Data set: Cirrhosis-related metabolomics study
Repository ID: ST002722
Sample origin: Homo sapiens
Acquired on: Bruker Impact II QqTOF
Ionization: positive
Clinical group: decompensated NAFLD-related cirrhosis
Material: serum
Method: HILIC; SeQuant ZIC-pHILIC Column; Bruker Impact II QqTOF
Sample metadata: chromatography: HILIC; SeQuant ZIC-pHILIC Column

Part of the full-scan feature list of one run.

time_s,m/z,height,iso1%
31,199.169,4.1e2,-
33,117.092,7.4e2,-
33,420.330,7.3e2,-
33,166.098,6.6e2,-
33,185.117,4.9e2,-
35,211.169,4.7e2,-
35,332.289,3.8e2,-
35,146.082,5.9e2,-
35,163.076,5.0e2,-
35,297.241,4.6e2,-
39,109.077,6.4e2,-
39,159.066,9.0e2,-
39,339.345,7.0e2,-
40,251.186,7.9e2,-
40,89.060,6.6e2,-
40,297.245,5.8e2,-
40,403.095,5.7e2,-
41,115.071,7.5e2,-
41,115.087,7.3e2,-
41,269.213,4.7e2,-
43,102.128,8.2e2,-
44,168.071,6.0e2,-
44,117.092,5.8e2,-
44,682.490,5.9e2,-
45,128.072,6.0e2,-
45,155.107,5.8e2,-
47,101.060,4.7e2,-
47,378.090,4.2e2,-
47,255.198,3.9e2,-
49,296.117,7.5e2,-
49,621.393,6.3e2,-
50,110.061,4.8e2,-
52,166.097,9.0e2,-
52,126.056,5.2e2,-
53,376.342,7.9e2,-
53,73.065,6.5e2,-
53,172.133,4.6e2,-
55,403.095,6.3e2,-
55,146.082,4.7e2,-
55,348.310,4.1e2,-
56,199.169,6.2e2,-
56,159.065,6.2e2,-
56,621.402,5.9e2,-
56,251.989,5.4e2,-
56,128.027,4.8e2,-
56,255.232,8.2e2,-
56,117.092,5.8e2,-
58,168.071,6.4e2,-
60,347.197,7.9e2,-
60,311.295,7.7e2,-
60,144.102,7.0e2,-
60,115.086,6.6e2,-
60,152.082,4.7e2,-
60,241.179,4.7e2,-
60,255.195,4.0e2,-
62,246.207,7.7e2,-
62,128.082,7.7e2,-
62,305.186,5.8e2,-
62,227.173,4.6e2,-
62,628.376,7.0e2,-
62,388.258,4.3e2,-
63,239.148,7.5e2,-
63,240.052,6.7e2,-
63,211.171,6.2e2,-
63,325.311,4.1e2,-
63,210.088,1.2e3,-
63,419.318,5.7e2,-
66,420.333,7.2e2,-
66,171.100,5.6e2,-
67,433.242,7.5e2,-
67,117.091,6.0e2,-
68,345.207,7.6e2,-
68,163.076,5.4e2,-
69,146.081,5.0e2,-
69,155.108,4.4e2,-
70,725.278,1.8e3,-
70,564.350,8.8e2,-
70,185.118,6.2e2,-
73,397.386,7.2e2,-
73,664.441,5.4e2,-
73,463.289,1.0e3,-
73,502.341,9.3e2,-
73,678.449,6.5e2,-
73,334.333,6.0e2,-
73,440.271,5.7e2,-
75,481.302,1.3e3,-
75,458.315,9.7e2,-
75,532.354,5.2e2,-
78,358.242,1.1e3,-
78,488.324,6.5e2,-
79,248.096,1.4e3,-
81,866.419,2.1e3,67
81,316.195,8.9e2,-
81,810.393,9.8e2,-
84,812.404,1.1e3,-
84,380.117,7.9e2,-
84,390.267,6.2e2,-
84,288.232,1.3e3,-
84,271.207,9.3e2,-
84,420.336,5.2e2,-
84,163.134,4.8e2,-
86,249.091,6.9e2,-
86,528.337,6.6e2,-
86,232.064,1.5e3,-
86,388.253,1.1e3,-
86,364.254,6.9e2,-
86,813.408,5.0e2,-
87,354.102,1.6e3,-
87,602.407,1.1e3,-
87,623.268,8.8e2,-
87,434.266,7.2e2,-
87,514.323,7.0e2,-
87,145.134,5.3e2,-
87,540.336,4.6e2,-
88,176.071,9.4e2,-
88,137.060,6.8e2,-
88,558.385,6.0e2,-
88,246.206,4.6e2,-
89,253.085,2.3e3,-
89,556.366,7.1e2,-
89,239.150,6.6e2,-
92,218.048,1.5e3,-
92,410.269,1.2e3,-
92,780.529,1.0e3,-
92,151.076,8.9e2,-
92,340.180,6.6e2,-
94,234.044,1.4e3,-
94,102.128,6.1e2,-
94,89.060,6.0e2,-
97,661.153,1.8e3,-
97,251.071,1.5e3,-
97,456.113,1.4e3,-
100,940.721,1.7e3,96
100,616.130,1.6e3,-
103,821.173,8.5e2,-
118,539.052,2.1e3,-
121,967.675,2.4e3,-
124,545.882,2.4e3,-
124,853.590,2.4e3,-
124,723.838,2.2e3,133
130,802.223,2.3e3,172
133,810.555,2.4e3,-
133,798.555,2.4e3,-
133,521.420,2.3e3,-
136,667.463,2.3e3,-
136,751.777,2.1e3,-
136,764.191,2.1e3,-
139,715.750,2.3e3,-
139,241.144,2.2e3,-
139,221.153,2.2e3,-
139,773.793,2.2e3,-
139,803.061,2.1e3,-
139,701.148,2.1e3,172
139,741.267,2.1e3,-
139,730.259,2.1e3,-
139,700.988,2.0e3,-
139,549.377,1.9e3,-
142,723.007,2.2e3,-
142,733.764,2.2e3,84
142,707.995,2.1e3,-
142,704.743,2.0e3,-
142,175.097,1.9e3,-
142,777.295,1.9e3,-
142,715.256,1.6e3,-
145,770.290,2.4e3,-
145,693.984,2.3e3,-
145,759.283,2.2e3,-
145,722.756,2.1e3,95
145,762.782,2.1e3,-
145,766.287,2.1e3,96
145,117.092,2.1e3,-
145,744.771,2.1e3,-
145,147.102,2.0e3,-
145,726.258,2.0e3,-
145,791.806,2.0e3,-
145,679.225,2.0e3,-
145,807.065,1.8e3,-
145,802.815,1.8e3,102
145,774.040,1.8e3,-
145,694.233,1.7e3,-
145,697.737,1.6e3,-
148,692.447,2.4e3,-
148,446.294,2.3e3,-
148,748.277,2.2e3,-
148,719.251,2.1e3,-
148,748.769,2.1e3,-
148,701.238,1.9e3,-
148,755.280,1.9e3,-
148,810.320,1.8e3,-
148,591.318,1.8e3,-
148,814.070,1.7e3,-
148,738.016,1.4e3,-
151,803.560,2.2e3,-
151,475.290,1.7e3,-
151,708.991,1.6e3,-
151,828.330,1.5e3,-
154,745.021,2.3e3,103
154,590.375,2.1e3,-
154,781.048,2.1e3,-
154,817.819,1.6e3,-
